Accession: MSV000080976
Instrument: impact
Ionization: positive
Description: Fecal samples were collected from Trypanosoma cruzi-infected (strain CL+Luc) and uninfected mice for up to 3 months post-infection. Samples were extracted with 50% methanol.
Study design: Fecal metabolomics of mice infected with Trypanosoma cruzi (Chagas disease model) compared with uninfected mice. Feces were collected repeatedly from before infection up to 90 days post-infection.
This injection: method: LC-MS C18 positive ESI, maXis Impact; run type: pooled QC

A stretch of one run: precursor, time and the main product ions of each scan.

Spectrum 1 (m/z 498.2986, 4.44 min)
126.026 (22), 147.121 (5), 159.122 (7), 184.077 (100), 185.079 (5), 185.134 (8), 199.151 (5), 209.137 (6), 213.166 (10), 227.146 (7), 319.245 (11), 337.256 (16), 338.260 (5), 343.166 (5), 371.128 (16), 462.267 (19), 463.269 (8), 478.301 (5)

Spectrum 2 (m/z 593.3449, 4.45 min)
343.168 (100), 344.174 (72), 345.178 (14), 466.236 (6), 467.242 (6), 468.250 (15), 469.257 (12), 591.319 (19)

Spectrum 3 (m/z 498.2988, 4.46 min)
86.103 (5), 104.111 (4), 126.026 (13), 156.080 (5), 159.121 (7), 184.077 (100), 185.080 (6), 199.152 (5), 208.068 (6), 209.136 (6), 227.146 (5), 228.048 (5), 319.244 (8), 337.256 (8), 371.128 (14), 452.279 (6), 462.269 (10), 463.277 (5)

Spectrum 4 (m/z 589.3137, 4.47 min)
343.168 (100), 344.173 (30), 466.236 (7), 467.243 (7), 468.250 (5)

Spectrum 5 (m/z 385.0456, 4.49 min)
135.084 (11), 203.029 (12), 228.052 (21), 281.028 (36), 307.008 (23), 308.009 (12), 321.027 (18), 323.035 (23), 325.018 (88), 326.022 (13), 339.034 (53), 340.034 (10), 341.045 (12), 343.029 (40), 349.018 (11), 361.042 (22), 367.028 (100), 368.032 (20)

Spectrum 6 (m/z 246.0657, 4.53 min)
133.103 (6), 159.121 (6), 160.039 (6), 166.070 (6), 173.044 (5), 173.087 (9), 176.058 (6), 182.066 (18), 184.078 (8), 193.018 (6), 194.064 (8), 201.042 (5), 204.052 (5), 212.074 (15), 228.051 (100), 229.056 (16), 231.040 (11), 246.065 (15)

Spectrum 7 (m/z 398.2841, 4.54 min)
85.069 (6), 103.080 (18), 117.097 (7), 121.106 (5), 131.074 (100), 132.078 (13), 133.975 (5), 346.280 (4), 364.290 (5), 381.313 (4)

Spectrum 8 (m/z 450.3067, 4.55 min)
107.091 (18), 110.075 (100), 111.081 (20), 118.090 (19), 120.086 (26), 121.104 (21), 133.091 (20), 136.064 (19), 137.063 (19), 156.083 (76), 159.121 (33), 195.142 (26), 253.194 (23), 279.235 (18), 404.292 (57), 405.299 (25), 406.314 (19), 447.270 (28)

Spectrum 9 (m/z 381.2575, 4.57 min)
59.057 (7), 95.091 (6), 103.079 (26), 109.067 (6), 109.107 (9), 127.115 (6), 131.075 (100), 132.075 (6), 145.103 (6), 147.090 (6), 147.119 (8), 157.105 (8), 159.083 (8), 182.099 (6), 195.123 (6), 203.034 (10), 231.142 (7)

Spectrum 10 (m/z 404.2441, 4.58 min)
331.212 (100), 332.216 (19)

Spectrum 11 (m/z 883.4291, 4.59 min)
137.063 (4), 250.147 (9), 267.174 (6), 298.109 (5), 315.137 (12), 323.094 (70), 324.097 (13), 422.163 (14), 423.164 (4), 439.188 (50), 440.192 (13), 493.198 (9), 589.257 (20), 590.260 (8), 617.251 (100), 618.254 (42), 619.255 (9)

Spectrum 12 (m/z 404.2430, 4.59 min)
331.212 (100), 332.216 (20)
